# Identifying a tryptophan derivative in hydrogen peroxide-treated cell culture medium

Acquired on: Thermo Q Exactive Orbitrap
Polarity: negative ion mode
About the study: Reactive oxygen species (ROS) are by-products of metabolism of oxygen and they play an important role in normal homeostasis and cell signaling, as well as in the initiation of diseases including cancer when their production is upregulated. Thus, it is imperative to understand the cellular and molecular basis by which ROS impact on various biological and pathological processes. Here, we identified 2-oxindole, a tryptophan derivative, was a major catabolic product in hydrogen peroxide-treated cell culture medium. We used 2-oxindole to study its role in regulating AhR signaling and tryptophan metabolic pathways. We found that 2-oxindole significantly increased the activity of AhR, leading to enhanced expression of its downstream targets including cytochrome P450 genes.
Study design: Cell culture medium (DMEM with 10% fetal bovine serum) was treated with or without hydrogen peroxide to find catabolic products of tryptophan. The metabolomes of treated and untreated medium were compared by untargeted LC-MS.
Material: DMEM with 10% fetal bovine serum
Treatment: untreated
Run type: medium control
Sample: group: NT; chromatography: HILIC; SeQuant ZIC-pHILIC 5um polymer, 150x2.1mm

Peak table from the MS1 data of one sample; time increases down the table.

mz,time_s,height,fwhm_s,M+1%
119.0160,770,5.8e4,12,-
154.9952,770,3.9e4,11,-
386.9699,770,3.0e4,10,-
181.0135,770,2.7e4,15,-
71.0127,771,1.9e5,12,-
275.0218,771,1.8e5,8,8
72.9920,771,5.0e4,15,-
252.9730,771,3.9e4,11,-
308.9921,771,3.9e4,8,-
274.0254,771,3.6e4,10,-
182.9962,773,1.9e5,12,-
356.9998,773,4.3e4,22,-
280.0358,773,3.7e4,31,-
188.0558,773,2.6e4,10,-
118.9505,774,1.2e5,77,-
407.0730,774,1.1e5,10,-
152.9262,774,1.0e5,80,-
412.8827,774,9.8e4,33,-
272.9475,774,9.4e4,16,-
406.0761,774,8.7e4,11,-
136.9611,774,7.3e4,81,-
308.9686,774,6.1e4,16,-
356.8619,774,5.7e4,48,-
454.8391,774,4.5e4,40,-
238.9768,774,2.9e4,12,-
114.9807,774,2.7e4,10,-
532.8422,774,2.4e4,22,-
289.0332,775,1.6e5,17,-
132.9862,775,1.3e5,9,-
136.9486,775,8.9e4,80,13
512.8240,775,4.6e4,16,-
303.0124,775,4.0e4,11,-
434.8646,775,3.5e4,41,-
194.9270,775,2.9e4,15,-
534.8059,775,2.5e4,15,-
510.8600,775,2.5e4,15,-
254.9367,775,2.4e4,15,-
180.9512,777,4.7e4,80,-
165.0185,778,1.5e5,12,9
204.0638,779,6.7e4,14,-
